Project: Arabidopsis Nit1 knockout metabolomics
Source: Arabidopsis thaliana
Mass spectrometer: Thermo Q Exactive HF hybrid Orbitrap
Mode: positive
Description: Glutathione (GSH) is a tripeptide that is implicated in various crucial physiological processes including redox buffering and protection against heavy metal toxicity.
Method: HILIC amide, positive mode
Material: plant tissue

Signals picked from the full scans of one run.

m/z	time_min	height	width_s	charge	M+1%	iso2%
225.043	8.03	2.0e6	2	-	-	-
187.108	8.03	1.2e6	7	-	-	-
275.124	8.03	7.1e6	4	1	14	-
295.129	8.03	1.9e6	3	1	19	-
102.091	8.04	1.1e6	4	-	-	-
341.135	8.05	1.1e6	3	-	-	-
187.156	8.05	8.2e6	3	1	8	-
319.114	8.05	2.8e6	2	1	20	-
184.181	8.05	2.0e6	3	1	12	-
123.065	8.06	5.1e6	2	1	6	-
285.118	8.06	4.8e6	3	1	12	5
180.087	8.06	3.9e6	6	-	-	-
157.061	8.06	2.9e6	6	1	8	-
279.119	8.06	2.3e6	4	1	11	-
349.115	8.06	2.0e6	2	-	-	-
105.055	8.06	1.9e6	3	-	-	-
371.077	8.06	1.9e6	3	-	-	-
87.044	8.06	1.8e6	4	-	-	-
377.185	8.06	1.5e6	3	-	-	-
342.140	8.06	1.4e6	2	-	-	-
365.088	8.06	1.4e6	2	-	-	-
381.062	8.06	1.3e6	2	-	-	-
416.177	8.06	1.3e6	3	-	-	-
252.090	8.06	1.2e6	3	-	-	-
360.132	8.06	1.2e6	3	-	-	-
162.076	8.07	6.7e6	6	-	-	-
266.052	8.07	3.0e6	3	1	12	9
215.114	8.07	2.9e6	2	-	-	-
263.124	8.07	2.8e6	4	1	10	-
330.176	8.07	2.3e6	3	1	18	-
305.146	8.07	2.1e6	4	-	-	-
118.065	8.07	1.9e6	51	-	-	-
294.155	8.07	1.8e6	2	-	-	-
164.092	8.07	1.2e6	3	-	-	-
146.081	8.07	9.2e6	2	1	7	3
100.076	8.07	7.6e6	8	-	-	-
212.023	8.07	3.6e6	2	-	-	-
129.066	8.07	3.0e6	1	-	-	-
330.140	8.07	2.3e6	3	-	-	-
303.138	8.07	1.9e6	3	1	12	15
247.129	8.07	1.2e6	2	-	-	-
452.170	8.07	1.1e6	2	1	27	-
130.050	8.08	8.4e6	4	1	5	51
326.109	8.08	7.0e6	2	1	13	-
258.119	8.08	4.4e6	3	1	8	-
192.069	8.08	4.2e6	3	1	9	-
275.017	8.08	3.0e6	3	1	8	-
192.087	8.08	2.5e6	4	1	9	-
259.043	8.08	2.1e6	3	-	-	-
263.074	8.08	1.9e6	3	-	-	-
223.082	8.08	1.7e6	3	-	-	-
254.087	8.09	8.2e6	3	1	9	-
395.193	8.09	4.9e6	3	1	20	-
147.076	8.09	4.9e6	11	1	6	-
248.113	8.09	3.8e6	3	1	11	-
282.119	8.09	2.8e6	2	-	-	-
102.055	8.09	2.0e6	27	-	-	-
174.076	8.09	1.9e6	3	-	-	-
219.050	8.09	1.7e6	3	-	-	-
325.143	8.09	1.4e6	2	-	-	-
516.244	8.09	1.3e6	3	1	23	-
413.106	8.09	1.5e6	3	-	-	-
228.171	8.10	3.5e6	3	1	13	-
113.000	8.10	3.5e6	3	-	-	-
408.147	8.10	1.8e6	3	-	-	-
240.207	8.10	1.3e6	3	1	19	-
429.080	8.10	1.1e6	3	-	-	-
130.069	8.11	8.0e6	3	1	8	-
429.133	8.11	5.1e6	3	1	20	-
83.060	8.11	3.8e6	3	-	-	-
209.084	8.11	3.0e6	3	1	16	-
134.097	8.11	2.9e6	3	-	-	-
499.196	8.11	1.7e6	2	-	-	-
100.076	8.11	7.3e6	5	-	-	-
112.087	8.12	3.8e6	4	1	5	-
200.176	8.12	2.1e6	2	-	-	-
217.119	8.13	6.1e6	2	1	8	-
249.108	8.13	5.6e6	4	1	10	-
112.076	8.13	4.7e6	2	-	-	-
516.193	8.13	4.6e6	2	1	21	-
356.119	8.13	3.7e6	3	1	12	-
70.065	8.13	3.3e6	3	-	-	-
98.060	8.13	2.9e6	14	-	-	-
435.188	8.13	2.8e6	2	1	22	-
435.090	8.13	2.7e6	2	1	19	-
414.161	8.13	2.6e6	2	-	-	-
235.093	8.13	2.6e6	2	-	-	-
230.198	8.13	2.5e6	3	1	12	-
176.105	8.13	2.1e6	2	-	-	-
231.098	8.13	2.0e6	11	-	-	-
303.167	8.13	1.8e6	2	-	-	-
419.116	8.13	1.7e6	2	-	-	-
279.127	8.13	1.7e6	7	-	-	-
360.150	8.13	1.6e6	3	-	-	-
188.092	8.13	1.5e6	2	-	-	-
252.127	8.13	1.4e6	2	-	-	-
272.161	8.13	1.3e6	2	-	-	-
349.208	8.13	1.3e6	2	-	-	-
213.087	8.13	1.3e6	5	-	-	-
236.059	8.13	1.2e6	6	-	-	-
208.082	8.13	1.2e6	3	-	-	-
156.150	8.13	1.1e6	2	-	-	-
490.196	8.13	1.1e6	2	-	-	-
291.119	8.13	1.1e6	2	-	-	-
213.064	8.13	1.1e6	2	-	-	-
219.098	8.14	7.8e6	6	1	10	-
265.122	8.14	3.1e6	3	-	-	-
416.177	8.14	2.8e6	2	1	8	-
121.063	8.14	2.1e6	3	-	-	-
315.122	8.14	2.0e6	6	-	-	-
101.042	8.14	1.6e6	40	-	-	-
357.214	8.14	1.5e6	6	-	-	-
150.076	8.14	1.4e6	4	-	-	-
84.045	8.14	3.2e6	7	-	-	-
222.080	8.14	3.0e6	3	-	-	-
187.108	8.15	7.1e6	3	-	-	-
177.087	8.15	5.7e6	3	-	-	-
162.095	8.15	4.4e6	2	-	-	-
164.071	8.15	3.7e6	3	-	-	-
306.149	8.15	2.6e6	2	1	15	-
259.093	8.15	2.6e6	5	-	-	-
494.187	8.15	2.6e6	2	1	21	-
329.135	8.15	1.5e6	2	-	-	-
419.145	8.15	1.5e6	2	-	-	-
204.069	8.15	1.2e6	2	-	-	-
223.091	8.16	1.3e6	3	-	-	-
158.027	8.16	5.7e6	19	1	7	-
203.114	8.17	9.2e6	4	1	7	-
173.092	8.17	8.6e6	3	1	11	-
141.001	8.17	2.1e6	19	-	-	-
184.072	8.19	3.6e6	3	1	9	-
319.096	8.19	2.5e6	2	1	19	-
230.114	8.19	1.3e6	5	-	-	-
326.109	8.19	1.3e6	2	-	-	-
245.006	8.19	1.2e6	2	-	-	-
189.040	8.19	1.2e6	3	-	-	-
229.032	8.19	1.1e6	2	-	-	-
224.077	8.19	1.1e6	2	-	-	-
239.059	8.19	4.6e6	3	1	8	-
277.103	8.19	4.5e6	3	-	-	-
222.098	8.19	4.4e6	5	1	9	-
286.092	8.19	3.9e6	5	1	12	-
252.108	8.19	2.2e6	4	-	-	-
204.087	8.19	2.1e6	6	-	-	-
349.172	8.19	2.0e6	5	1	13	-
240.207	8.19	1.4e6	3	-	-	-
260.113	8.19	1.3e6	6	1	14	-
241.082	8.19	1.3e6	5	-	-	-
102.128	8.19	1.2e6	39	-	-	-
164.103	8.20	1.1e6	3	-	-	-
256.129	8.21	9.8e6	3	1	12	-
247.129	8.21	3.6e6	3	1	13	-
307.132	8.21	1.4e6	3	1	15	-
261.108	8.21	4.1e6	3	-	-	-
432.246	8.21	2.2e6	3	1	24	-
165.087	8.21	1.5e6	3	-	-	-
132.048	8.23	4.6e6	22	1	6	5
188.092	8.23	1.5e6	3	-	-	-
502.263	8.23	3.1e6	3	1	22	-
191.121	8.23	1.4e6	7	-	-	-
527.167	8.23	1.4e6	2	-	-	-
392.149	8.23	1.2e6	2	-	-	-
100.076	8.24	8.0e6	7	-	-	-
233.121	8.24	1.9e6	5	2	21	-
116.071	8.26	9.4e6	2	-	-	-
73.029	8.26	2.1e6	4	-	-	-
64.019	8.26	7.5e6	4	-	-	-
331.150	8.26	5.2e6	3	1	14	-
64.020	8.26	5.0e6	4	-	-	-
245.161	8.26	4.1e6	5	1	14	-
369.079	8.26	1.4e6	2	-	-	-
199.189	8.26	1.3e6	48	-	-	-
170.165	8.27	5.5e6	4	1	11	-
416.140	8.27	2.0e6	2	-	-	-
388.136	8.28	8.4e6	2	1	14	-
306.119	8.28	1.4e6	3	-	-	-
115.087	8.29	7.3e6	2	1	3	-
90.055	8.29	5.8e6	2	-	-	-
158.081	8.29	5.6e6	2	-	-	-
164.092	8.29	2.4e6	3	-	-	-
261.091	8.29	2.2e6	2	-	-	-
258.110	8.29	2.1e6	4	-	-	-
207.080	8.29	1.9e6	2	-	-	-
356.119	8.29	1.5e6	3	-	-	-
414.124	8.29	1.4e6	2	-	-	-
176.105	8.29	1.1e6	2	-	-	-
125.071	8.29	1.1e6	4	-	-	-
289.122	8.29	1.1e6	3	-	-	-
312.131	8.29	5.5e6	2	1	13	-
152.057	8.29	5.3e6	4	-	-	-
85.029	8.29	1.9e6	2	-	-	-
251.106	8.30	6.3e6	2	-	-	-
252.108	8.30	2.3e6	4	-	-	-
381.080	8.31	8.7e6	7	1	14	7
222.080	8.31	6.9e6	6	1	9	4
176.092	8.31	5.1e6	3	1	6	-
254.114	8.31	3.8e6	2	1	15	-
361.070	8.31	2.6e6	2	1	17	-
212.092	8.31	1.3e6	2	-	-	-
236.077	8.31	1.6e6	3	-	-	-
